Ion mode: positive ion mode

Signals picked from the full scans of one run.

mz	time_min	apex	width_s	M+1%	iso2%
174.956	17.89	3.6e1	3	-	-
359.814	17.89	2.6e1	5	-	-
733.558	17.89	1.3e1	4	-	-
270.893	17.90	4.7e1	2	-	-
201.980	17.90	4.6e1	3	-	-
176.969	17.90	1.7e1	6	-	-
320.875	17.91	3.4e1	3	-	-
434.721	17.91	2.6e1	7	-	-
156.969	17.92	3.8e1	4	-	-
223.994	17.92	3.6e1	6	-	-
420.792	17.92	2.8e1	6	-	-
112.520	17.92	1.9e1	3	-	-
328.899	17.92	1.5e1	5	-	-
102.090	17.92	1.2e1	8	-	-
158.001	17.93	1.8e1	9	-	-
109.021	17.93	1.7e1	6	-	-
566.708	17.93	1.3e1	4	-	-
270.890	17.94	4.5e1	4	-	-
144.988	17.94	2.4e1	4	-	-
153.008	17.94	1.7e1	4	-	-
102.507	17.94	1.0e1	3	-	-
377.796	17.94	1.1e1	3	-	-
110.521	17.95	3.5e1	9	-	-
151.951	17.95	1.5e1	6	-	-
117.964	17.95	7.1e0	6	-	-
146.980	17.96	2.1e1	7	-	-
261.886	17.96	8.1e0	5	-	-
208.421	17.97	1.0e1	4	-	-
305.908	17.98	2.7e1	4	-	-
304.893	17.99	4.3e1	3	-	-
140.964	17.99	2.9e1	5	-	-
102.949	17.99	6.1e0	4	-	-
143.966	17.99	3.9e1	8	-	-
256.888	17.99	2.7e1	4	-	-
117.938	17.99	2.5e1	6	-	-
136.464	17.99	2.3e1	7	-	-
294.860	17.99	1.2e1	8	-	-
127.457	17.99	1.2e1	10	-	-
218.866	17.99	1.1e1	6	-	-
102.511	18.00	9.1e0	7	-	-
163.994	18.00	8.3e0	3	-	-
276.899	18.01	3.2e1	5	-	-
190.993	18.01	5.1e0	3	-	-
145.936	18.02	4.4e1	8	-	-
512.825	18.02	3.1e1	4	-	-
595.672	18.02	8.1e0	3	-	-
105.518	18.02	7.1e0	3	-	-
109.522	18.02	5.1e0	4	-	-
115.966	18.03	4.1e1	10	-	-
598.665	18.03	9.1e0	4	-	-
176.975	18.04	2.2e1	9	-	-
217.869	18.05	1.3e1	4	-	-
153.959	18.05	1.3e1	9	-	-
131.936	18.05	1.1e1	4	-	-
134.476	18.05	7.1e0	4	-	-
151.962	18.05	6.1e0	4	-	-
304.891	18.05	3.7e1	5	-	-
318.795	18.05	2.9e1	6	-	-
532.847	18.05	6.1e0	5	-	-
285.897	18.06	2.1e1	9	-	-
111.519	18.06	7.1e0	5	-	-
119.539	18.06	6.1e0	6	-	-
275.896	18.07	4.2e1	8	-	-
100.508	18.07	2.1e1	6	-	-
112.017	18.07	1.9e1	12	-	-
334.784	18.07	1.0e1	4	-	-
552.647	18.07	8.5e0	4	-	-
124.959	18.07	8.3e0	4	-	-
274.338	18.07	6.1e0	5	-	-
171.998	18.08	2.7e1	5	-	-
260.873	18.08	2.4e1	5	-	-
264.880	18.08	1.6e1	6	-	-
140.991	18.08	1.1e1	5	-	-
244.873	18.09	3.5e1	19	-	-
435.729	18.09	1.3e1	8	-	-
160.979	18.09	1.3e1	3	-	-
479.702	18.09	7.1e0	7	-	-
276.898	18.10	3.4e1	12	-	-
136.461	18.10	1.3e1	9	-	-
409.794	18.10	8.5e0	5	-	-
480.726	18.10	2.8e1	7	-	-
247.869	18.11	2.2e1	8	-	-
238.371	18.11	1.2e1	4	-	-
108.963	18.11	1.0e1	6	-	-
306.900	18.12	1.1e1	2	-	-
146.975	18.13	1.6e1	3	-	-
193.923	18.14	1.6e1	8	-	-
364.793	18.14	1.2e1	6	-	-
241.889	18.16	2.4e1	4	-	-
202.014	18.16	7.1e0	3	-	-
119.531	18.16	5.1e0	4	-	-
160.977	18.17	2.0e1	3	-	-
471.802	18.17	7.1e0	4	-	-
142.721	18.18	5.1e0	3	-	-
115.969	18.19	4.6e1	6	-	-
100.511	18.19	2.1e1	8	-	-
125.968	18.19	1.0e1	3	-	-
109.021	18.19	7.1e0	8	-	-
263.872	18.20	4.2e1	5	-	-
218.874	18.20	1.1e1	5	-	-
